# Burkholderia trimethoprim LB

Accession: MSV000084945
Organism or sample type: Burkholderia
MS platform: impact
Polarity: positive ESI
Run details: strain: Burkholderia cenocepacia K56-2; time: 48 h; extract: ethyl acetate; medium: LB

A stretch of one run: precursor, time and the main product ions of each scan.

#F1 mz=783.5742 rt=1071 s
117.090 : 6.5
301.141 : 8.4
393.297 : 100.0
394.299 : 24.9
413.266 : 46.9
414.269 : 14.0

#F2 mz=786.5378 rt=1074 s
117.090 : 4.3
393.297 : 5.9
394.301 : 3.1
413.266 : 3.9
784.058 : 8.9
784.563 : 7.8
786.537 : 100.0

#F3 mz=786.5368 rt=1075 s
117.091 : 6.8
393.297 : 3.9
784.062 : 9.6
784.564 : 11.2
786.538 : 100.0

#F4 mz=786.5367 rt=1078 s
117.091 : 2.6
195.003 : 3.3
784.060 : 9.4
784.561 : 9.2
786.538 : 100.0

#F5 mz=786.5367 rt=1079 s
117.090 : 4.6
784.065 : 8.6
784.562 : 7.9
786.539 : 100.0

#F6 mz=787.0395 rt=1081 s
195.003 : 4.5
784.058 : 4.4
784.563 : 10.7
785.531 : 5.8
787.040 : 100.0

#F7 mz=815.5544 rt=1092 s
117.091 : 7.9
175.134 : 5.2
563.506 : 7.9
813.082 : 6.9
813.528 : 38.4
813.581 : 12.8
815.559 : 100.0

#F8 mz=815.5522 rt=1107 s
813.083 : 6.3
813.526 : 12.7
815.556 : 100.0

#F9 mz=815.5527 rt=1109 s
394.332 : 3.6
813.079 : 6.2
813.530 : 14.3
813.581 : 7.8
815.557 : 100.0

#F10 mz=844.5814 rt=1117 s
117.091 : 8.4
175.132 : 4.6
842.102 : 8.8
842.603 : 11.2
844.578 : 100.0

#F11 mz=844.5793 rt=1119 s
117.091 : 6.7
175.133 : 3.4
233.176 : 2.1
842.103 : 10.5
842.603 : 15.3
844.579 : 100.0

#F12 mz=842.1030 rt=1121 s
117.091 : 40.8
175.133 : 16.6
233.175 : 17.4
842.100 : 100.0

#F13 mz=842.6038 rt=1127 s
117.091 : 33.5
175.133 : 26.4
186.123 : 13.1
842.604 : 100.0

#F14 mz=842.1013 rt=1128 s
81.031 : 13.6
117.091 : 29.2
175.133 : 21.2
842.102 : 100.0

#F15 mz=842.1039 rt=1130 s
117.091 : 38.5
175.133 : 22.9
842.104 : 100.0

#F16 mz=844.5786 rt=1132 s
117.091 : 3.2
842.103 : 9.0
842.607 : 13.1
844.581 : 100.0

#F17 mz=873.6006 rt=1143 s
117.091 : 6.5
175.132 : 4.0
871.123 : 10.8
871.623 : 13.6
873.600 : 100.0

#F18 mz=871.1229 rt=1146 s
81.031 : 14.4
117.091 : 53.8
175.132 : 28.8
186.123 : 10.5
233.173 : 15.3
868.645 : 10.8
871.122 : 100.0

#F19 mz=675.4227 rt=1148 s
675.422 : 100.0

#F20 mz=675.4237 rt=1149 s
675.421 : 100.0

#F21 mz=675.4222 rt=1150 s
675.422 : 100.0

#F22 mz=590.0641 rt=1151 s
117.091 : 5.5
186.124 : 4.4
590.064 : 100.0

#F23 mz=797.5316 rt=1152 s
797.532 : 100.0

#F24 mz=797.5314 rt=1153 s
797.530 : 100.0

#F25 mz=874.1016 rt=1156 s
117.091 : 4.1
871.121 : 6.5
871.626 : 10.7
872.123 : 6.3
872.586 : 6.3
874.102 : 100.0

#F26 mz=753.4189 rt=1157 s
195.003 : 9.7
753.418 : 100.0

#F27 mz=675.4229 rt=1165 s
117.091 : 4.5
675.423 : 100.0

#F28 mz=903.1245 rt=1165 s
117.091 : 8.6
175.133 : 4.5
900.144 : 8.8
900.646 : 12.2
901.143 : 8.8
903.124 : 100.0

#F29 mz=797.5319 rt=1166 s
257.080 : 1.6
797.532 : 100.0

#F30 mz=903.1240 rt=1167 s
117.091 : 5.8
175.133 : 3.6
900.144 : 9.4
900.645 : 11.7
901.146 : 8.0
903.123 : 100.0

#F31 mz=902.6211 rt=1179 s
117.091 : 5.6
454.424 : 2.5
900.147 : 11.7
900.646 : 17.3
902.622 : 100.0

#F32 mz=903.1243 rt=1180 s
117.091 : 3.4
900.143 : 10.1
900.646 : 9.2
901.146 : 6.6
901.617 : 5.1
903.126 : 100.0

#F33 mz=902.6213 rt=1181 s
117.091 : 4.0
899.629 : 4.0
900.144 : 11.3
900.644 : 14.8
902.622 : 100.0

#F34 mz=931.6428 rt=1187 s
117.090 : 7.0
175.134 : 4.6
929.162 : 13.0
929.668 : 13.3
931.642 : 100.0

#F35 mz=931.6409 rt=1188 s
117.091 : 6.8
175.133 : 3.9
929.166 : 12.9
929.664 : 15.2
931.642 : 100.0

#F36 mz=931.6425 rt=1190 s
117.091 : 8.0
186.123 : 2.4
929.166 : 15.9
929.666 : 14.7
931.643 : 100.0

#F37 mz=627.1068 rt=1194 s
117.091 : 100.0
175.134 : 43.8
627.108 : 80.1

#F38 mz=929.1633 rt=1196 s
81.031 : 15.6
99.081 : 11.9
117.091 : 45.3
175.133 : 23.7
186.124 : 15.3
929.164 : 100.0

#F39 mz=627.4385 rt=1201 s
117.091 : 71.7
627.440 : 100.0

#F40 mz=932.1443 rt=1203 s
117.092 : 2.7
929.166 : 8.6
929.669 : 10.2
930.168 : 6.8
932.146 : 100.0

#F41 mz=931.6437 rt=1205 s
117.090 : 4.9
929.164 : 9.9
929.669 : 13.4
931.643 : 100.0

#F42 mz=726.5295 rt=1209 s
91.054 : 3.4
111.044 : 4.3
119.085 : 100.0
120.089 : 9.8
129.054 : 6.7
135.080 : 4.9
681.472 : 6.3
726.529 : 18.2

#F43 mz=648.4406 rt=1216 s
117.091 : 6.3
175.132 : 5.5
646.453 : 6.6
646.788 : 9.1
648.441 : 100.0

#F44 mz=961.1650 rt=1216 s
117.091 : 9.1
175.134 : 4.3
958.183 : 10.9
958.692 : 10.9
959.191 : 6.4
961.165 : 100.0

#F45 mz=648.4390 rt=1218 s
117.092 : 6.7
646.450 : 7.7
646.788 : 7.2
648.440 : 100.0

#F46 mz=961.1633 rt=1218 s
117.090 : 7.7
186.124 : 3.6
958.186 : 10.2
958.688 : 10.6
959.188 : 7.3
961.166 : 100.0

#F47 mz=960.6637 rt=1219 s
117.091 : 5.6
175.135 : 3.6
958.185 : 11.8
958.689 : 16.3
960.664 : 100.0

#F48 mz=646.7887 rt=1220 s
81.031 : 18.0
117.091 : 50.9
175.134 : 23.9
244.164 : 16.3
646.789 : 100.0

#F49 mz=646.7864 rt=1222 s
117.091 : 80.5
175.132 : 33.7
215.145 : 19.5
244.167 : 25.5
640.776 : 22.4
646.787 : 100.0

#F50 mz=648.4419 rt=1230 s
117.091 : 5.0
607.389 : 5.0
646.451 : 12.2
646.785 : 5.2
648.438 : 100.0

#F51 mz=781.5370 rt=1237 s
257.078 : 2.9
781.537 : 100.0

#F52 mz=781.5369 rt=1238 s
176.117 : 1.1
244.181 : 1.1
257.079 : 1.7
272.102 : 1.4
781.537 : 100.0

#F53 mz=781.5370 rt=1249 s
198.974 : 3.0
781.538 : 100.0

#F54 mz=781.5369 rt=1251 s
198.976 : 3.6
781.536 : 100.0

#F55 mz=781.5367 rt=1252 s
198.973 : 3.0
779.484 : 3.4
781.537 : 100.0

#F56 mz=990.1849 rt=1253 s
117.091 : 5.2
186.125 : 4.8
987.210 : 9.1
987.709 : 17.1
988.206 : 8.0
990.186 : 100.0

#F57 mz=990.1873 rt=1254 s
117.091 : 5.5
987.202 : 9.2
987.707 : 14.9
988.216 : 12.4
990.185 : 100.0

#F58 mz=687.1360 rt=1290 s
117.091 : 5.9
137.067 : 3.9
685.147 : 8.2
685.482 : 13.9
687.134 : 100.0

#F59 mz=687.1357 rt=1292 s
117.091 : 6.6
137.068 : 5.9
175.134 : 4.7
685.148 : 12.9
685.484 : 13.8
687.136 : 100.0

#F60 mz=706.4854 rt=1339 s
117.093 : 6.1
563.503 : 11.0
564.507 : 5.4
704.495 : 12.5
704.830 : 14.2
706.481 : 100.0

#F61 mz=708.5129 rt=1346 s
439.203 : 27.5
495.266 : 100.0
496.270 : 28.9
551.329 : 50.0
663.454 : 61.3
664.457 : 32.1
706.149 : 44.9
706.482 : 51.8
706.818 : 30.7
708.510 : 87.3

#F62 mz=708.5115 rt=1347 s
439.203 : 27.2
495.266 : 100.0
496.268 : 32.9
551.328 : 48.5
552.331 : 18.3
663.452 : 56.5
664.455 : 26.1
706.482 : 22.2
706.815 : 18.3
708.509 : 73.5

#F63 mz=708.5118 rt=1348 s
439.203 : 25.9
495.266 : 100.0
496.269 : 30.6
551.328 : 45.1
552.332 : 17.7
607.389 : 11.4
663.451 : 41.3
664.456 : 19.4
706.478 : 7.5
708.509 : 55.9

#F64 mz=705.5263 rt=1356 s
439.205 : 24.6
495.266 : 100.0
496.270 : 24.3
551.328 : 54.0
552.332 : 16.9
563.503 : 9.3
607.392 : 14.4
608.398 : 5.0
663.454 : 61.5
664.457 : 25.1

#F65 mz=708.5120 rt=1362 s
439.203 : 27.7
440.207 : 7.2
495.265 : 100.0
496.269 : 32.4
551.328 : 48.4
552.331 : 18.8
607.390 : 13.1
663.452 : 41.9
664.455 : 20.0
708.509 : 61.6

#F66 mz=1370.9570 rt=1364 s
607.393 : 9.7
663.453 : 55.9
664.456 : 23.2
665.461 : 7.3
708.511 : 100.0
709.513 : 40.0
710.518 : 8.8
1370.957 : 5.7

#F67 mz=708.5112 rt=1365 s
439.204 : 26.0
440.207 : 8.0
495.266 : 100.0
496.270 : 33.6
551.329 : 45.6
552.332 : 18.2
607.391 : 12.2
663.454 : 43.6
664.458 : 19.2
708.511 : 59.1

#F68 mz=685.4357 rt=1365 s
70.065 : 2.9
115.087 : 10.0
682.578 : 3.8
683.582 : 7.8
685.435 : 100.0

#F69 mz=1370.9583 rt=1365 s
607.392 : 12.1
663.454 : 60.6
664.457 : 23.1
665.460 : 5.6
708.511 : 100.0
709.515 : 47.9
710.518 : 11.5
1370.959 : 4.2

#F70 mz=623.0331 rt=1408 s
393.971 : 33.7
477.989 : 35.1
540.007 : 72.5
623.031 : 100.0
